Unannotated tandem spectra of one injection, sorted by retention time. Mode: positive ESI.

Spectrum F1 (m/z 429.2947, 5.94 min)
109.062 7
124.076 9
138.086 8
141.090 8
150.968 9
182.115 21
183.116 13
196.094 12
196.123 9
264.150 9
267.209 7
295.220 8
427.100 10
429.291 100

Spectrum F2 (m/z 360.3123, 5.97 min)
101.949 9
105.033 28
163.074 100
164.083 7
211.160 7
213.045 8
264.270 8
268.140 8
279.160 10
282.276 10
285.138 7
294.267 8
342.298 31
343.297 11

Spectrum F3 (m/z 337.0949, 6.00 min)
123.084 62
149.091 72
173.097 69
194.079 75
277.213 62
303.177 66
321.185 59
335.206 100

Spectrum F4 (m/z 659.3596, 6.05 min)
102.071 12
105.032 19
124.997 10
133.088 10
163.069 13
317.210 15
327.189 9
365.133 100
366.137 32
489.099 8
492.190 10
503.266 9
573.829 8
627.422 9

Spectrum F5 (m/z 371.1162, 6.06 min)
105.033 82
106.035 8
163.074 100
164.076 35
191.004 16
210.993 8
233.011 8
237.003 8
253.013 10
293.025 12
308.103 8
368.321 8
369.151 15
371.113 57

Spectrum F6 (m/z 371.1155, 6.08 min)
105.033 59
106.036 9
126.981 6
152.988 6
163.074 100
164.077 12
166.987 6
173.092 6
206.989 6
257.013 8
262.995 8
269.032 6
369.145 8
371.115 48

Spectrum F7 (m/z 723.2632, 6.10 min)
160.989 6
163.969 3
177.125 3
227.061 4
245.136 4
265.010 3
283.030 3
379.150 4
381.109 100
382.111 34
382.197 3
383.111 14
554.198 3
555.724 3

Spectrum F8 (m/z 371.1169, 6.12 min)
105.032 100
119.085 8
147.119 8
163.046 9
163.074 86
164.081 28
171.987 8
177.157 8
209.025 10
295.048 11
310.096 14
368.143 10
369.135 9
371.113 62

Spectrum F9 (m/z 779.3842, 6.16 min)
111.082 4
122.063 5
167.082 4
203.131 5
233.114 5
365.135 100
366.137 11
367.144 8
438.246 11
535.767 5
549.797 5
590.233 5
681.385 5
717.398 5

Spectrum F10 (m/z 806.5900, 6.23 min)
144.072 4
177.110 8
183.102 3
243.231 5
287.255 6
365.131 5
425.771 3
731.312 4
761.460 3
789.555 9
790.565 9
804.511 3
804.997 4
806.585 100

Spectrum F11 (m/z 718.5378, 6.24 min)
113.136 4
133.085 4
136.131 5
148.049 4
191.143 4
243.230 5
365.128 6
529.334 4
545.736 4
660.340 4
701.510 25
702.513 12
715.414 4
718.531 100

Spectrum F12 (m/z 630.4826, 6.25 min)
164.068 7
177.113 9
217.122 7
223.151 7
243.236 10
265.171 7
287.254 12
301.136 7
339.216 7
343.757 8
606.331 8
613.450 31
614.452 18
630.478 100

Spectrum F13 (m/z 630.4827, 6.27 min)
93.069 5
117.089 5
133.083 10
177.111 6
265.158 7
287.257 5
309.187 9
365.143 8
401.230 4
459.280 6
512.817 5
613.454 35
614.458 11
630.478 100

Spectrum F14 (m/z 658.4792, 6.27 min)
131.071 5
133.085 11
159.085 5
227.199 100
228.205 13
287.257 4
315.246 5
359.262 4
381.113 5
451.307 4
641.441 23
642.450 12
656.471 4
658.477 52

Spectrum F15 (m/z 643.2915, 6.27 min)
133.085 4
177.112 11
183.175 4
190.125 4
225.118 4
227.200 30
228.200 6
301.139 10
346.117 5
364.285 4
365.135 100
366.138 34
382.140 5
641.437 7

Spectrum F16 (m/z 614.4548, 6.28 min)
107.048 4
133.085 4
178.112 4
227.200 100
228.202 16
337.104 32
338.106 9
383.199 4
423.228 6
437.206 5
597.421 21
598.429 8
599.427 8
614.448 65

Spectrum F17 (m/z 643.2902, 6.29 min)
107.083 4
133.081 6
227.199 39
228.203 8
229.204 4
365.085 3
365.134 100
366.137 15
367.101 3
367.137 7
381.125 3
382.114 5
462.270 3
641.456 8

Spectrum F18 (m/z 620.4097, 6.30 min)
123.040 5
133.088 6
144.099 6
147.080 5
156.072 6
228.203 6
230.206 9
253.085 5
339.096 5
419.227 13
456.228 6
534.232 5
617.455 6
620.405 100

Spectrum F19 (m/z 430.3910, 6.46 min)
99.043 7
111.069 7
146.096 10
189.104 7
195.945 8
254.124 8
311.293 45
311.666 6
312.298 10
329.199 7
341.218 7
395.227 7
428.269 8
430.389 100

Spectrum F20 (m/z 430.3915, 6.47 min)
96.097 4
135.082 5
163.072 5
191.171 4
221.192 6
241.194 4
267.161 4
294.098 6
311.296 33
329.171 5
346.157 5
370.186 4
428.379 7
430.388 100

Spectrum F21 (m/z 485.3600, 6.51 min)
133.086 12
221.139 11
384.242 13
392.742 14
395.229 12
407.334 11
476.843 51
477.343 42
477.843 13
479.317 38
479.824 12
482.402 12
483.406 17
485.354 100

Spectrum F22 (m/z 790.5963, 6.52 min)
133.081 12
134.090 8
177.110 11
194.013 9
221.142 8
326.039 9
336.026 9
339.055 8
379.018 9
488.295 8
575.336 8
702.355 12
774.557 13
790.589 100

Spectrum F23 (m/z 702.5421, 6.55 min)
118.100 8
177.112 8
221.140 10
227.238 7
296.009 9
365.134 30
366.351 8
368.264 8
433.775 7
434.748 7
441.260 8
685.510 26
686.497 11
702.537 100

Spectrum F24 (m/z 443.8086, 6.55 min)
133.085 29
177.104 45
188.096 34
219.121 30
316.224 29
351.197 49
432.815 38
433.309 90
433.813 79
435.294 99
435.791 42
441.328 100
441.916 31
443.806 90

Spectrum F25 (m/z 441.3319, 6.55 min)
199.122 37
246.075 31
320.748 32
340.202 94
348.719 51
351.200 46
421.352 95
432.815 100
433.320 62
435.293 54
439.301 36
439.333 38
439.373 36
439.814 41

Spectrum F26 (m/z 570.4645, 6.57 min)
91.052 21
149.057 18
177.112 26
221.139 39
222.138 16
225.151 18
315.289 16
371.226 68
481.299 18
538.832 20
549.326 21
551.426 19
553.428 100
554.428 63

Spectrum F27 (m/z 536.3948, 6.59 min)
133.082 11
141.109 6
155.105 5
298.738 5
365.123 5
375.225 5
505.141 5
527.875 66
528.380 19
528.461 5
528.873 10
529.378 8
530.353 21
536.388 100

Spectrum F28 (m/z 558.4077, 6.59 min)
102.065 10
111.067 9
124.079 9
133.087 13
177.115 8
227.124 13
364.780 14
458.792 8
536.978 9
549.902 28
550.384 29
552.867 13
556.439 34
558.404 100

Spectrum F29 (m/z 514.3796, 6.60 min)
102.069 6
133.084 14
320.189 6
406.754 7
414.766 11
415.268 9
505.863 64
506.365 42
506.860 10
507.371 9
508.335 22
508.841 14
512.413 23
514.373 100

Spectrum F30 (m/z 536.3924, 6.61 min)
133.086 11
221.138 8
325.185 6
469.746 6
472.525 7
493.696 7
527.873 18
528.375 34
528.881 9
530.348 16
530.847 16
531.362 7
533.280 8
536.386 100

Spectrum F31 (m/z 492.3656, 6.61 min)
274.183 11
384.236 15
385.231 10
392.749 11
393.249 12
395.228 14
475.337 10
483.848 50
484.351 69
484.852 21
485.355 10
486.327 34
486.838 10
492.363 100

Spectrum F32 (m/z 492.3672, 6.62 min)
133.086 6
177.112 5
183.207 5
221.135 5
320.752 5
384.229 7
392.750 14
395.225 5
483.849 41
484.349 37
484.844 7
486.328 20
486.824 14
492.361 100

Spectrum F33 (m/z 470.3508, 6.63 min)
221.134 9
254.140 14
320.754 9
362.222 16
370.734 14
451.361 25
452.372 9
461.836 100
462.336 44
462.841 13
464.314 38
464.826 15
468.392 33
470.347 56

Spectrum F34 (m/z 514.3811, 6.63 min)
133.084 53
169.194 25
177.109 41
221.137 14
257.245 18
265.166 14
301.271 25
309.190 13
327.198 48
406.243 12
495.388 100
496.390 50
497.393 21
512.414 67

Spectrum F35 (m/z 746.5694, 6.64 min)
129.066 5
177.114 5
217.078 4
265.169 4
281.928 5
315.284 4
449.290 4
567.352 5
649.452 8
650.445 9
692.532 5
729.539 16
730.547 6
746.561 100

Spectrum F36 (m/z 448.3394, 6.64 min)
133.087 17
221.145 18
321.254 17
340.207 25
348.717 57
351.203 27
359.180 19
431.822 23
439.825 82
440.323 100
440.829 26
442.302 52
442.802 31
448.337 65

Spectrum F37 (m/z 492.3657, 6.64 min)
161.145 8
177.110 16
301.270 8
327.196 8
392.747 14
393.243 9
483.847 81
484.351 36
484.848 21
486.329 22
486.827 10
489.371 9
490.326 10
492.361 100

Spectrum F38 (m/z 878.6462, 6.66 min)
141.159 3
231.154 3
271.268 5
339.824 3
398.148 4
400.304 7
781.535 9
781.602 3
783.524 5
786.360 4
795.557 3
861.606 4
872.059 3
878.638 100

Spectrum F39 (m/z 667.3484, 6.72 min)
163.033 7
177.105 7
189.046 7
325.196 77
326.197 24
327.212 7
362.279 7
365.134 100
366.135 35
429.339 7
656.967 7
663.463 55
664.466 82
665.472 41

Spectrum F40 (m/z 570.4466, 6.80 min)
133.086 8
134.090 9
161.115 10
177.111 20
183.208 12
221.136 18
222.142 8
315.286 13
359.311 7
371.225 44
372.229 12
553.430 100
554.432 28
555.440 12

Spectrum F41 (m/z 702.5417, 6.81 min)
133.085 11
177.110 3
221.135 5
265.161 3
271.262 4
309.270 3
365.136 4
415.252 3
504.307 4
685.506 27
686.507 8
687.513 3
699.428 3
702.535 100

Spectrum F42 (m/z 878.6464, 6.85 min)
133.083 7
271.265 6
283.258 11
312.210 6
383.010 7
399.300 6
441.273 6
447.388 6
465.168 6
574.288 7
649.493 6
861.612 16
876.530 7
878.642 100

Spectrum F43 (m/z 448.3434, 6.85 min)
133.082 13
221.142 10
321.262 14
348.723 16
349.219 14
351.201 17
360.186 11
373.691 11
439.822 100
440.324 47
441.330 19
442.302 35
442.807 16
445.340 16

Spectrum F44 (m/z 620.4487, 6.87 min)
114.069 21
173.118 21
178.114 21
275.139 23
329.062 19
384.253 21
387.205 21
427.171 32
440.330 32
561.194 20
575.417 31
606.379 22
618.403 23
620.440 100

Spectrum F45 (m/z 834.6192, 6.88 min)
173.998 9
177.111 19
178.113 8
189.988 8
235.164 8
297.136 8
414.430 8
527.197 9
633.429 11
810.723 9
817.583 15
831.472 14
831.994 11
834.615 100

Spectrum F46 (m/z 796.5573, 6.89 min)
238.911 55
257.156 48
283.259 86
329.300 59
337.092 74
382.264 52
408.836 69
490.587 50
492.147 48
508.277 59
624.474 48
792.598 100
793.516 57
793.593 52

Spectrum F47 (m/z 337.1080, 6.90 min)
108.965 100
149.098 72
150.056 69
254.860 69
272.996 72
335.182 76
335.274 59

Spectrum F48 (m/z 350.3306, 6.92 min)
120.087 6
128.954 5
133.084 16
139.076 4
141.164 6
151.096 100
152.099 15
196.973 4
205.199 4
205.926 4
291.152 4
333.299 30
334.301 6
348.289 7

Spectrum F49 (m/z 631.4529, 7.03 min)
177.112 16
204.147 9
261.110 22
317.183 14
409.122 15
410.119 14
507.198 11
508.196 17
597.350 11
623.433 16
624.443 10
629.236 61
629.455 10
631.451 100

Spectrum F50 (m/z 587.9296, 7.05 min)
102.063 12
111.071 13
113.058 13
133.084 31
166.086 12
210.113 12
243.143 12
289.154 12
394.807 12
505.061 12
578.906 44
579.903 22
585.399 13
587.926 100

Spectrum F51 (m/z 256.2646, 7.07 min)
89.057 6
103.076 7
115.077 6
123.117 7
139.114 8
163.073 11
170.043 7
192.926 6
206.055 6
213.924 7
251.904 5
254.251 5
256.261 100

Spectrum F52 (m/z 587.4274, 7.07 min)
177.110 9
258.836 9
274.111 8
353.233 10
365.135 9
475.226 8
481.313 8
484.279 9
515.354 10
578.909 15
579.415 28
579.947 11
585.314 9
587.421 100

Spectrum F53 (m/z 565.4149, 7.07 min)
102.063 7
124.076 6
133.085 11
155.098 7
220.017 6
249.146 6
251.137 6
295.692 6
556.905 15
557.397 28
557.896 9
559.377 7
559.866 8
565.408 100

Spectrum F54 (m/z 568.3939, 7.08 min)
133.086 41
144.077 16
243.152 17
253.130 14
265.153 15
377.217 15
556.895 70
557.406 23
557.903 31
559.380 20
565.409 69
565.911 100
566.412 50
568.391 81

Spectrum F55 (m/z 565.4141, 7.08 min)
102.069 10
177.114 7
274.177 8
298.172 8
365.136 8
421.258 7
514.880 7
556.893 40
557.396 36
557.889 12
559.378 13
561.420 8
563.881 8
565.408 100

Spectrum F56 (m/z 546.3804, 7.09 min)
117.092 15
124.083 11
243.163 11
329.304 13
341.163 11
534.883 56
535.387 40
535.881 21
537.360 12
537.862 12
543.394 50
543.900 100
544.402 34
546.375 80

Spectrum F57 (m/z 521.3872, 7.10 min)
102.065 6
133.087 20
135.103 6
177.112 12
221.138 7
457.312 8
505.358 10
512.871 74
513.369 50
513.871 9
514.378 13
515.351 18
515.847 13
521.386 100

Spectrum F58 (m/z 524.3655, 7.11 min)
133.085 19
414.762 16
463.271 13
512.875 37
513.375 38
513.875 27
515.349 28
515.852 23
516.351 11
516.841 16
521.384 63
521.886 71
522.383 57
524.366 100

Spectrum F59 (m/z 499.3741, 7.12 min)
102.064 6
133.085 11
177.109 6
384.234 8
392.751 6
395.731 6
490.859 75
491.357 39
491.861 16
492.360 6
493.337 27
493.836 14
497.364 5
499.371 100

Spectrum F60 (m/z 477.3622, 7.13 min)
102.067 21
362.224 14
370.738 14
371.240 23
373.204 17
377.214 14
460.822 21
468.846 100
469.347 60
469.856 26
471.317 43
471.822 23
472.328 14
477.358 92

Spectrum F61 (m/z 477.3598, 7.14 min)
133.083 21
177.111 12
285.285 8
362.721 9
370.732 14
371.238 8
373.210 9
460.337 9
468.843 100
469.345 54
469.846 21
471.322 45
471.824 22
477.358 90

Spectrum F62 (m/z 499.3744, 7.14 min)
133.085 20
177.095 15
212.926 14
232.126 10
368.810 10
392.746 15
393.250 12
490.856 100
491.358 43
491.863 40
493.338 15
493.835 18
494.528 10
499.369 100

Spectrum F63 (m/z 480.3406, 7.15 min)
133.085 42
177.113 16
210.117 18
362.725 16
468.843 94
469.344 84
469.845 55
471.320 100
471.822 30
472.321 24
477.360 91
477.861 53
478.360 48
480.338 92

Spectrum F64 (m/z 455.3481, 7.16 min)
141.165 13
221.130 14
298.170 11
329.305 17
340.207 30
348.719 27
351.200 13
446.832 100
447.332 88
447.833 29
448.332 13
449.308 64
449.810 27
455.344 68

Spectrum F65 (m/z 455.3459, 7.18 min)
133.088 12
221.134 12
254.142 12
340.216 16
349.234 10
351.201 18
438.312 14
446.829 100
447.332 37
447.831 10
449.307 35
449.808 44
450.311 10
455.340 34

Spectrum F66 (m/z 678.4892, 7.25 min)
116.103 5
307.270 7
330.214 10
337.098 10
338.110 6
365.134 22
366.149 7
367.136 6
592.303 6
657.507 6
674.513 6
674.545 6
675.533 9
678.483 100

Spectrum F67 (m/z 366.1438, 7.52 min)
243.100 21
264.170 49
364.045 19
366.139 100

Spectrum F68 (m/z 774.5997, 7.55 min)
166.122 7
233.175 7
255.171 10
299.292 7
309.179 7
310.796 7
327.197 8
384.077 9
431.236 8
603.753 7
738.426 8
757.573 16
758.562 11
774.592 100

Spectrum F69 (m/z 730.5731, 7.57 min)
117.088 6
131.080 7
133.084 7
147.099 8
153.168 7
199.122 6
221.135 6
228.147 6
267.154 6
338.111 6
486.079 6
713.543 29
714.519 11
730.567 100

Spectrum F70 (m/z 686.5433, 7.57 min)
189.035 9
211.244 16
214.918 9
265.163 9
368.718 10
409.398 10
452.050 9
493.409 9
589.437 21
592.438 14
605.411 10
669.517 39
670.523 12
686.537 100

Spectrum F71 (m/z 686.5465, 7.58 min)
133.085 8
137.095 6
140.065 5
177.107 16
184.887 6
190.114 5
246.144 6
265.162 7
414.289 7
459.294 9
589.419 9
669.513 22
670.505 6
686.542 100

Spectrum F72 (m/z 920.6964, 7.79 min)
229.922 36
247.929 43
250.914 39
321.921 36
453.950 50
543.977 32
545.949 43
565.962 52
650.040 26
657.969 35
677.976 100
789.988 100
790.991 28
807.996 31

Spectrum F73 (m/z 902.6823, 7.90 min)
139.147 8
159.133 9
173.153 7
181.146 9
197.174 8
221.137 8
347.275 9
624.425 8
870.418 8
880.217 8
885.658 9
886.652 14
900.679 14
902.678 100

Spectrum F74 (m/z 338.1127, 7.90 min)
125.020 100
160.959 76
221.157 84
240.182 100

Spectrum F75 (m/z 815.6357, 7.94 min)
107.971 19
133.087 17
175.094 22
177.107 29
183.029 15
208.014 16
276.896 15
353.222 19
369.223 16
503.802 18
675.637 15
797.597 60
798.614 21
815.633 100

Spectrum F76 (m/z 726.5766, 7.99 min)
133.083 14
199.119 9
221.138 7
224.123 7
228.159 7
340.326 11
383.346 11
427.389 8
438.754 7
567.745 9
645.965 7
709.542 24
710.551 26
726.568 100

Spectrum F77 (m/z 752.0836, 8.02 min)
115.113 9
116.109 9
117.088 11
173.152 16
205.091 9
231.196 23
233.117 9
424.320 12
511.741 9
698.310 9
739.529 10
743.540 9
746.949 9
752.078 100

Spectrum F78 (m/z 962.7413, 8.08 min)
115.107 11
157.120 6
289.225 6
366.294 7
374.244 7
387.760 6
489.319 7
521.987 6
604.774 6
612.406 6
868.734 6
945.709 6
947.708 6
962.735 100

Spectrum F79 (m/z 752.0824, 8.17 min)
115.110 21
117.094 20
173.152 19
203.166 12
220.840 10
231.194 22
233.166 11
427.307 11
468.881 12
599.029 10
684.659 12
745.529 11
749.407 20
752.074 100

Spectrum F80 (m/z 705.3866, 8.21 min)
177.120 9
197.130 8
273.226 8
283.111 12
343.750 9
353.139 9
365.135 28
585.433 31
586.436 10
603.433 11
604.449 11
625.497 10
681.510 8
705.382 100

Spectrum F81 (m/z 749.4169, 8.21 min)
173.153 14
269.726 16
285.283 9
311.185 10
330.817 9
348.870 11
365.777 9
429.286 9
555.463 10
629.454 38
630.460 16
649.482 12
743.059 12
749.408 100

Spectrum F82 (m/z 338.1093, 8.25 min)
107.969 42
240.231 38
306.723 35
336.249 35
338.108 100

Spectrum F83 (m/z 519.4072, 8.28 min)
115.109 22
173.152 41
177.088 16
231.195 20
272.193 25
298.741 13
330.248 15
452.845 16
510.887 100
511.392 68
511.893 23
513.370 38
513.867 36
519.403 79

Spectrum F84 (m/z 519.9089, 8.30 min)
115.110 32
117.091 20
173.151 19
269.718 19
291.213 21
311.215 18
327.761 22
337.101 17
510.889 100
511.391 59
511.886 34
513.371 65
513.867 16
519.902 86

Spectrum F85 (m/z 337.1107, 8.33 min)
169.887 80
255.867 96
321.272 88
335.185 100

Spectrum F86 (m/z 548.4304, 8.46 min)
115.111 10
117.090 11
173.153 19
174.153 12
214.149 9
269.712 13
298.735 13
539.914 100
540.411 50
540.910 18
542.388 30
542.890 16
543.398 15
548.425 91

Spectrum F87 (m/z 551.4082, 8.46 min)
115.111 31
117.089 21
214.156 18
231.189 30
272.191 18
429.281 21
539.916 67
540.413 29
540.908 19
542.893 33
548.425 31
548.931 54
549.429 21
551.408 100

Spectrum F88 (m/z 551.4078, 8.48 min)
115.111 13
173.151 41
231.192 19
233.172 12
241.197 15
539.910 54
540.411 43
540.911 26
542.389 32
542.886 31
548.426 62
548.927 56
549.426 35
551.404 100

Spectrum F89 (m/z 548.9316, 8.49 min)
115.109 18
117.092 9
173.152 27
231.197 12
233.171 18
298.742 13
301.212 11
539.912 100
540.414 43
540.916 19
542.385 24
542.882 17
543.394 16
548.927 71

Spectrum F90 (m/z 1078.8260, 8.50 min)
101.061 8
115.075 7
115.109 9
173.147 8
207.963 7
208.893 7
243.937 8
278.915 7
347.286 7
523.183 7
567.651 7
863.136 7
980.477 7
1078.814 100

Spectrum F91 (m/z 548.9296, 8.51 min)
115.109 16
173.151 40
231.192 34
233.170 17
243.180 19
269.718 24
356.782 16
539.911 100
540.416 96
540.919 34
542.395 35
542.893 43
543.384 17
548.928 91

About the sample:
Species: Homo sapiens
Instrument: maXis
Material: skin swab
Data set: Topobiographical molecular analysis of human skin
